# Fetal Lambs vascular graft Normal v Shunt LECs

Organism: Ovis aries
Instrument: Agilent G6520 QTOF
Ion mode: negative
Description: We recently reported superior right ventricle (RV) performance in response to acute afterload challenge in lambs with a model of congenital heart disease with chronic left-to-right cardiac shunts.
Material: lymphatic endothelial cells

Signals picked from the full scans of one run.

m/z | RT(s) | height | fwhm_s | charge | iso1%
624.673 | 996 | 6.0e3 | 22 | - | -
346.055 | 1000 | 1.9e4 | 8 | 1 | 14
121.029 | 1001 | 1.3e5 | 8 | 1 | 8
165.019 | 1001 | 9.0e4 | 8 | 1 | 9
77.040 | 1001 | 8.8e3 | 8 | 1 | 8
220.898 | 1008 | 6.4e3 | 42 | - | -
236.878 | 1011 | 7.3e3 | 28 | - | -
78.959 | 1013 | 9.8e3 | 89 | - | -
472.818 | 1029 | 1.0e4 | 74 | - | -
336.885 | 1031 | 1.0e4 | 75 | - | -
608.749 | 1031 | 8.0e3 | 74 | - | -
216.928 | 1040 | 4.1e4 | 75 | - | -
570.793 | 1041 | 7.9e3 | 66 | - | -
198.918 | 1043 | 2.0e4 | 75 | - | -
174.946 | 1044 | 1.6e4 | 78 | - | -
488.791 | 1044 | 1.1e4 | 74 | - | -
434.861 | 1044 | 6.2e3 | 62 | - | -
352.859 | 1050 | 1.8e4 | 72 | - | -
314.903 | 1051 | 1.9e4 | 59 | - | -
586.768 | 1052 | 1.1e4 | 58 | - | -
624.724 | 1053 | 6.5e3 | 66 | - | -
234.904 | 1053 | 5.8e3 | 72 | - | -
684.743 | 1054 | 7.8e3 | 49 | - | -
194.946 | 1056 | 3.7e4 | 52 | - | -
450.836 | 1057 | 1.6e4 | 61 | - | -
548.812 | 1057 | 9.9e3 | 55 | - | -
334.865 | 1057 | 6.2e3 | 22 | - | -
368.834 | 1058 | 1.1e4 | 60 | - | -
214.892 | 1058 | 8.8e3 | 60 | - | -
232.902 | 1059 | 4.0e4 | 62 | - | -
330.878 | 1059 | 2.6e4 | 48 | - | -
176.936 | 1060 | 2.6e4 | 53 | - | -
236.896 | 1060 | 1.1e4 | 34 | - | -
428.852 | 1061 | 6.7e3 | 48 | - | -
564.786 | 1063 | 9.2e3 | 45 | - | -
96.970 | 1064 | 1.4e4 | 71 | - | -
466.810 | 1065 | 1.2e4 | 51 | - | -
254.909 | 1066 | 6.3e3 | 47 | - | -
121.029 | 1076 | 4.3e4 | 10 | 1 | 9
165.019 | 1076 | 2.7e4 | 10 | 1 | 9
220.890 | 1085 | 8.3e3 | 64 | - | -
191.019 | 1098 | 5.2e4 | 11 | 1 | 8
197.039 | 1098 | 3.2e4 | 11 | - | -
138.941 | 1108 | 6.0e3 | 238 | - | -
204.913 | 1116 | 1.1e4 | 66 | - | -
188.938 | 1130 | 6.1e3 | 65 | - | -
880.021 | 1132 | 9.1e3 | 287 | - | -
221.022 | 1132 | 8.2e3 | 287 | - | -
705.991 | 1133 | 9.7e3 | 528 | 1 | 18
980.018 | 1143 | 6.2e5 | 498 | 1 | 21
805.985 | 1143 | 4.3e4 | 531 | - | -
220.889 | 1161 | 5.8e3 | 98 | - | -
204.913 | 1195 | 1.1e4 | 151 | - | -
188.939 | 1212 | 7.0e3 | 300 | - | -
505.987 | 1255 | 3.1e4 | 13 | 1 | 15
527.966 | 1255 | 1.2e4 | 14 | 1 | 15
982.018 | 1408 | 2.1e4 | 762 | - | -
880.021 | 1442 | 8.2e3 | 762 | - | -
980.017 | 1509 | 5.7e5 | 763 | - | -
232.924 | 1586 | 1.0e4 | 211 | 1 | 16
172.957 | 1598 | 3.3e4 | 284 | - | -
136.936 | 1601 | 7.8e3 | 259 | - | -
154.947 | 1605 | 2.8e4 | 281 | - | -
263.035 | 1617 | 5.8e3 | 709 | - | -
265.148 | 1620 | 1.4e4 | 17 | 1 | 14
248.973 | 1622 | 2.7e4 | 22 | 1 | 4
255.233 | 1622 | 1.2e4 | 302 | 1 | 23
175.043 | 1683 | 1.5e4 | 326 | - | -
207.068 | 1781 | 7.8e3 | 332 | 1 | 18
249.014 | 1834 | 6.8e3 | 214 | - | -
249.011 | 1890 | 7.2e3 | 33 | - | -
188.939 | 1906 | 5.9e3 | 206 | - | -
175.052 | 1917 | 1.5e4 | 7 | - | -
248.982 | 1921 | 1.6e4 | 7 | - | -
207.079 | 1921 | 8.0e3 | 7 | 1 | 14
172.967 | 1921 | 5.8e3 | 7 | - | -
248.975 | 1942 | 1.5e4 | 10 | - | -
249.015 | 1997 | 6.6e3 | 11 | - | -
249.011 | 2004 | 7.1e3 | 12 | 1 | 10
249.016 | 2029 | 6.5e3 | 8 | - | -
